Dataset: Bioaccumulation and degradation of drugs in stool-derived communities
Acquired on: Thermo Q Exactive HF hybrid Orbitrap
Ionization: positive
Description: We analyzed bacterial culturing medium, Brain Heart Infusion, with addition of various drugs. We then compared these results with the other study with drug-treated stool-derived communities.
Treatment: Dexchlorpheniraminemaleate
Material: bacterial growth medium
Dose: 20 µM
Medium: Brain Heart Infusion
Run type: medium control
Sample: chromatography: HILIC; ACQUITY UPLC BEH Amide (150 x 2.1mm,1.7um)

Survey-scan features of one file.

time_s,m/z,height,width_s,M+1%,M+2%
135,213.087,5.1e5,2,-,-
136,167.081,1.4e6,2,-,-
136,159.124,1.4e6,2,-,-
136,84.912,1.4e6,3,-,-
136,336.192,1.3e6,3,-,-
136,253.030,1.2e6,2,-,-
136,490.276,1.1e6,4,-,-
136,237.134,6.4e5,2,-,-
136,256.129,5.4e5,2,-,-
136,368.218,5.1e5,2,-,-
136,445.302,4.3e5,2,-,-
136,180.102,4.1e5,4,-,-
136,212.140,3.9e5,2,-,-
136,464.260,3.7e5,2,-,-
136,493.230,3.4e5,1,-,-
136,338.135,3.4e5,2,-,-
136,242.186,4.5e6,2,-,-
136,141.102,4.3e6,2,-,-
136,216.098,3.9e6,3,-,-
136,273.192,2.3e6,2,-,-
136,196.097,2.1e6,2,-,-
136,210.101,1.8e6,2,-,-
136,287.172,1.5e6,2,-,-
136,199.072,1.3e6,2,-,-
136,157.108,1.3e6,3,-,-
136,223.107,9.1e5,2,-,-
136,371.193,8.7e5,2,-,-
136,288.156,8.4e5,5,-,-
136,201.123,8.0e5,2,-,-
136,130.050,7.4e5,5,-,-
136,86.909,6.6e5,2,-,-
136,257.150,6.5e5,4,-,-
136,321.156,5.5e5,2,-,-
136,227.139,4.5e6,2,10,-
136,260.143,4.3e6,2,-,-
136,84.081,3.5e6,2,-,-
136,215.139,1.3e6,2,-,-
136,182.985,1.1e6,2,-,-
136,601.335,1.0e6,2,-,-
136,217.118,9.9e5,2,-,-
136,417.216,7.7e5,4,-,-
136,86.060,6.6e5,9,-,-
136,211.144,5.6e5,2,-,-
136,375.203,4.9e5,2,-,-
136,213.160,4.9e5,3,-,-
136,712.414,4.7e5,2,-,-
137,477.238,2.1e6,3,24,-
137,553.335,2.1e6,6,24,-
137,515.194,1.7e6,1,-,-
137,269.126,1.5e6,3,-,-
137,297.132,1.2e6,3,-,-
137,96.310,1.2e6,2,-,-
137,96.312,7.6e5,1,-,-
137,189.113,6.7e5,2,-,-
137,105.070,5.2e5,2,-,-
137,146.060,4.2e6,2,-,-
137,499.199,3.9e6,2,-,-
137,159.092,3.1e6,2,-,-
137,144.081,3.0e6,2,-,-
137,145.108,2.1e6,2,-,-
137,132.081,1.7e6,1,-,-
137,591.290,1.6e6,5,39,-
137,190.086,1.4e6,2,-,-
137,409.187,1.4e6,1,-,-
137,165.487,1.1e6,2,-,-
137,166.688,9.8e5,2,-,-
137,370.174,9.4e5,2,-,-
137,93.070,9.4e5,2,-,-
137,523.055,8.9e5,2,-,-
137,320.172,8.8e5,1,-,-
137,119.073,6.4e5,2,-,-
138,91.055,4.3e6,2,-,-
138,210.129,4.0e6,2,-,-
138,204.042,2.1e6,2,-,-
138,121.078,1.7e6,2,-,-
138,315.182,1.6e6,2,-,-
138,206.095,1.6e6,3,-,-
138,332.218,1.5e6,3,-,-
138,77.039,1.5e6,2,-,-
138,207.113,1.4e6,2,-,-
138,353.137,1.3e6,2,-,-
138,354.942,1.1e6,2,-,-
138,170.060,9.7e5,1,-,-
138,121.065,9.6e5,2,-,-
138,240.145,9.6e5,2,-,-
138,192.096,8.9e5,2,-,-
138,457.197,3.7e6,2,-,-
138,484.044,2.2e6,2,-,-
138,130.065,2.2e6,3,-,-
138,244.093,1.7e6,2,-,-
138,315.931,1.3e6,3,-,-
138,112.051,1.3e6,2,-,-
138,314.207,9.1e5,3,-,-
138,60.499,7.9e5,2,-,-
138,364.970,7.4e5,2,-,-
138,112.896,3.9e6,4,-,-
138,282.049,3.5e6,2,-,-
138,433.244,2.6e6,3,-,-
138,528.994,2.5e6,2,-,-
138,252.046,2.4e6,3,-,-
138,471.201,1.6e6,3,-,-
138,404.135,1.5e6,3,-,-
138,117.102,1.4e6,2,-,-
138,146.165,1.2e6,6,-,-
138,114.893,1.2e6,3,-,-
138,201.089,1.1e6,4,-,-
138,158.118,9.4e5,7,-,-
138,254.086,9.0e5,2,-,-
138,602.365,7.9e5,3,-,-
138,294.115,7.0e5,3,-,-
138,400.264,5.7e5,3,-,-
139,131.118,4.5e6,2,-,-
139,409.921,3.1e6,2,-,-
139,206.886,2.8e6,2,-,-
139,124.923,2.2e6,2,-,-
139,331.117,1.7e6,2,-,-
139,100.076,1.6e6,3,-,-
139,437.216,1.3e6,4,-,-
139,292.845,1.4e6,2,-,-
139,114.092,1.2e6,5,-,-
139,543.860,1.1e6,2,-,-
139,302.150,1.1e6,3,-,-
139,365.193,9.6e5,2,-,-
140,265.112,3.9e6,3,-,-
140,173.129,2.3e6,3,-,-
140,459.898,2.2e6,2,-,-
140,377.934,1.8e6,2,-,-
140,293.973,1.8e6,2,-,-
140,399.260,1.8e6,5,-,-
140,461.025,1.5e6,2,-,-
140,301.095,1.5e6,4,-,-
140,465.175,1.4e6,2,-,-
140,544.987,1.3e6,2,-,-
140,379.062,8.7e5,2,-,-
140,587.319,8.3e5,4,-,-
140,403.149,7.3e5,2,-,-
140,75.032,7.2e5,2,-,-
140,427.219,1.7e6,3,-,-
140,195.160,1.5e6,2,-,-
140,132.528,1.4e6,2,-,-
140,345.184,9.2e5,2,-,-
140,280.819,7.9e5,2,-,-
140,294.228,4.9e5,4,-,-
140,209.129,2.8e6,2,-,-
140,524.308,2.1e6,3,-,-
140,431.232,1.2e6,3,-,-
140,264.111,7.6e5,3,-,-
140,131.675,5.4e5,4,-,-
140,128.071,4.2e5,4,-,-
141,242.161,1.8e6,3,-,-
141,305.067,1.5e6,2,-,-
141,469.188,7.9e5,5,-,-
141,391.207,7.3e5,3,-,-
141,334.180,6.6e5,2,-,-
141,618.260,1.9e6,2,-,-
141,300.042,1.6e6,2,-,-
141,359.229,8.8e5,3,-,-
141,548.307,8.0e5,3,-,-
141,171.113,5.7e5,2,-,-
142,203.223,3.8e6,3,-,-
142,295.165,2.5e6,4,-,-
142,196.097,2.0e6,2,-,-
142,360.192,1.6e6,2,-,-
142,230.152,1.1e6,2,-,-
142,292.166,8.4e5,2,-,-
142,569.771,7.3e5,2,-,-
142,607.381,7.1e5,2,-,-
142,327.143,6.4e5,2,-,-
142,235.119,6.0e5,3,-,-
142,326.148,3.0e6,3,-,-
142,233.044,2.2e6,2,-,-
142,368.122,1.8e6,3,-,-
142,550.793,1.6e6,2,71,-
142,711.361,1.6e6,2,83,-
142,588.351,1.4e6,2,-,-
142,239.114,1.4e6,2,-,-
142,631.346,1.2e6,2,-,-
142,384.190,1.0e6,2,-,-
142,765.487,8.3e5,2,-,-
142,669.301,8.3e5,2,-,-
142,600.246,7.8e5,2,-,-
142,626.306,7.7e5,1,-,-
142,333.121,7.7e5,2,-,-
142,397.185,7.0e5,2,-,-
142,720.375,6.6e5,2,-,-
142,144.102,3.7e6,2,-,-
142,330.166,3.6e6,4,15,-
142,182.081,3.3e6,2,-,-
142,160.097,1.6e6,2,-,-
142,270.156,1.5e6,2,-,-
142,356.159,1.3e6,2,-,-
142,379.208,1.0e6,2,-,-
142,286.140,7.1e5,3,-,-
142,196.181,6.8e5,2,-,-
142,751.366,6.2e5,2,-,-
142,213.123,6.1e5,2,-,-
142,169.097,4.2e5,2,-,-
143,360.132,3.9e6,1,-,-
143,132.092,3.4e6,2,-,-
143,132.113,3.0e6,1,-,-
143,318.202,2.4e6,2,-,-
143,212.139,2.3e6,2,-,-
143,461.261,2.1e6,3,-,-
143,132.528,1.9e6,2,-,-
143,131.678,1.8e6,2,-,-
143,358.120,1.6e6,2,-,-
143,87.094,1.5e6,2,-,-
143,345.185,1.3e6,1,-,-
143,227.152,1.2e6,1,-,-
143,479.298,9.8e5,2,-,-
143,260.053,8.6e5,1,-,-
143,242.114,8.1e5,2,-,-
143,228.162,6.4e5,2,-,-
143,222.197,5.5e5,2,-,-
143,329.182,4.5e6,2,-,-
143,313.128,4.3e6,2,-,-
143,838.446,4.2e6,2,55,-
143,320.164,4.1e6,2,-,-
143,326.208,3.5e6,4,-,-
143,275.171,3.3e6,2,-,-
143,553.298,3.1e6,3,44,-
143,346.234,2.8e6,3,-,-
143,617.329,2.1e6,2,-,-
143,104.071,2.0e6,3,-,-
143,591.254,1.5e6,2,-,-
143,614.306,1.5e6,5,-,-
143,199.108,1.4e6,2,-,-
143,221.092,1.1e6,2,-,-
144,249.127,4.4e6,3,-,-
144,281.150,2.1e6,3,-,-
144,821.440,1.8e6,3,-,-
144,198.124,8.5e5,3,-,-
144,118.449,3.6e6,2,-,-
144,462.304,3.6e6,2,-,-
144,117.725,3.2e6,2,-,-
144,187.108,7.8e5,3,-,-
145,443.286,3.7e6,3,-,-
145,140.068,2.9e6,2,-,-
145,257.147,2.8e6,3,-,-
145,70.066,2.2e6,3,-,-
145,97.076,2.0e6,2,-,-
145,635.340,4.7e6,3,-,-
145,292.166,4.0e6,2,-,-
145,62.061,3.9e6,2,-,-
145,326.148,3.3e6,2,-,-
145,181.097,2.6e6,2,-,-
145,300.192,2.5e6,3,-,-
145,652.367,9.6e5,2,-,-
146,600.246,2.7e6,2,-,-
146,673.295,2.0e6,4,-,-
146,389.239,1.5e6,2,-,-
146,284.197,1.1e6,2,-,-
146,64.038,1.0e6,2,-,-
146,231.170,9.0e5,4,-,-
146,208.181,4.4e6,2,-,-
146,224.139,2.3e6,2,-,-
146,518.265,2.0e6,2,30,-
146,243.109,1.7e6,2,-,-
146,510.329,1.4e6,3,-,-
146,383.229,1.2e6,1,-,-
146,102.128,1.1e6,5,-,-
146,366.202,1.1e6,2,-,-
146,345.213,9.4e5,4,-,-
146,399.260,9.2e5,2,-,-
146,371.229,9.1e5,2,-,-
146,352.187,7.3e5,4,-,-
146,148.043,6.5e5,3,-,-
146,380.193,5.0e5,2,-,-
147,102.055,4.6e6,2,-,-
147,747.338,3.2e6,2,34,-
147,276.134,2.7e6,2,-,-
147,146.081,2.1e6,2,-,-
147,553.335,2.1e6,4,-,-
147,320.162,1.6e6,2,-,-
147,61.011,1.5e6,2,-,-
147,87.027,1.4e6,2,-,-
147,450.245,1.4e6,2,-,-
147,254.161,1.3e6,2,-,-
147,814.456,1.3e6,2,-,-
147,100.076,1.3e6,3,-,-
147,151.055,1.1e6,2,-,-
147,145.097,1.0e6,2,-,-
147,473.298,8.2e5,2,-,-
147,486.293,7.5e5,2,-,-
147,736.931,7.0e5,2,-,-
147,166.053,6.1e5,2,-,-
147,238.155,5.6e5,2,-,-
147,657.246,5.5e5,2,-,-
147,93.159,4.3e5,2,-,-
147,103.055,4.2e5,2,-,-
147,297.156,3.5e5,2,-,-
147,151.058,3.5e6,2,-,-
147,195.161,3.2e6,2,-,-
147,796.364,2.4e6,2,37,-
147,417.214,2.0e6,2,19,-
147,221.092,1.9e6,2,-,-
147,242.114,1.9e6,3,-,-
147,141.082,1.6e6,2,-,-
147,306.147,1.4e6,2,-,-
147,554.333,1.4e6,2,-,-
147,241.155,1.2e6,2,-,-
147,157.102,1.1e6,2,-,-
147,401.287,1.1e6,2,-,-
147,357.177,9.8e5,4,-,-
147,795.424,7.8e5,2,-,-
147,314.208,7.0e5,2,-,-
147,134.031,7.0e5,2,-,-
147,415.255,7.0e5,4,-,-
147,391.209,6.4e5,2,-,-
147,126.103,1.2e6,2,-,-
147,429.271,1.0e6,4,-,-
147,217.118,6.7e5,2,-,-
147,382.245,5.2e5,2,-,-
147,120.066,4.9e5,5,-,-
147,364.189,4.5e5,2,-,-
147,185.092,4.3e5,2,-,-
147,272.197,4.3e5,2,-,-
147,300.203,4.2e5,2,-,-
147,226.082,3.7e5,4,-,-
148,274.176,1.7e6,2,-,-
148,157.097,1.6e6,3,-,-
148,155.082,1.3e6,3,-,-
148,201.123,6.0e5,3,-,-
148,440.251,4.9e5,2,-,-
148,84.266,4.7e5,2,-,-
148,295.177,4.6e5,3,-,-
148,163.349,4.2e5,2,-,-
148,289.118,3.9e5,3,-,-
148,244.129,3.7e5,3,-,-
148,378.203,3.9e6,3,19,-
148,72.488,2.6e6,2,-,-
148,330.203,2.1e6,3,16,-
148,86.060,1.9e6,3,-,-
148,652.905,1.8e6,2,-,-
148,270.156,1.6e6,5,-,-
148,72.490,1.4e6,2,-,-
148,357.213,1.4e6,3,-,-
148,163.098,1.1e6,2,-,-
148,84.081,1.0e6,5,-,-
148,289.140,1.0e6,3,-,-
148,365.192,8.4e5,3,-,-
148,163.102,8.1e5,2,-,-
148,72.600,7.3e5,2,-,-
148,359.229,6.8e5,4,-,-
148,263.172,5.4e5,2,-,-
148,318.202,4.9e5,3,-,-
148,797.486,4.9e5,2,-,-
148,72.601,4.6e5,2,-,-
148,118.597,4.6e5,2,-,-
148,130.050,3.9e5,3,-,-
148,706.322,3.5e5,2,-,-
148,377.192,3.4e5,3,-,-
149,286.176,4.1e6,2,14,-
149,411.260,4.1e6,3,21,-
149,130.086,2.7e6,2,-,-
149,181.097,2.5e6,3,12,-
149,472.277,1.9e6,3,22,-
149,546.293,1.8e6,3,37,-
149,449.240,1.6e6,3,-,-
149,187.108,1.5e6,2,-,-
149,245.150,1.4e6,2,-,-
149,373.245,1.4e6,4,-,-
149,698.409,1.3e6,3,45,-
149,470.298,1.2e6,4,-,-
149,367.150,1.2e6,2,-,-
149,103.087,9.0e5,2,-,-
149,218.102,8.5e5,3,-,-
149,158.081,7.6e5,3,-,-
149,302.208,7.5e5,3,-,-
149,447.227,6.8e5,3,-,-
149,254.114,6.2e5,2,-,-
149,385.209,5.7e5,2,-,-
149,525.304,5.3e5,2,-,-
149,198.124,5.2e5,3,-,-
149,176.092,5.0e5,2,-,-
149,147.090,4.9e5,2,-,-
149,484.241,4.8e5,2,-,-
149,723.440,4.8e5,2,-,-
149,238.107,3.6e5,2,-,-
149,488.252,3.6e5,3,-,-
149,226.119,3.6e5,2,-,-
149,554.318,3.5e5,2,-,-
149,659.340,4.3e6,2,34,9
149,780.391,3.1e6,2,46,-
149,245.161,2.4e6,2,-,-
149,245.124,1.7e6,2,-,-
149,328.139,1.6e6,3,13,-
149,262.119,1.3e6,2,-,-
149,354.200,1.0e6,4,-,-
149,310.174,1.0e6,2,-,-
149,141.066,9.3e5,2,-,-
149,446.261,7.8e5,2,-,-
149,620.272,7.1e5,2,-,-
149,156.077,7.0e5,2,-,-
149,74.931,6.8e5,1,-,-
149,720.390,5.7e5,3,-,-
149,312.192,5.2e5,2,-,-
149,74.932,3.6e5,2,-,-
150,686.399,2.9e6,3,38,11
150,681.322,2.2e6,3,-,-
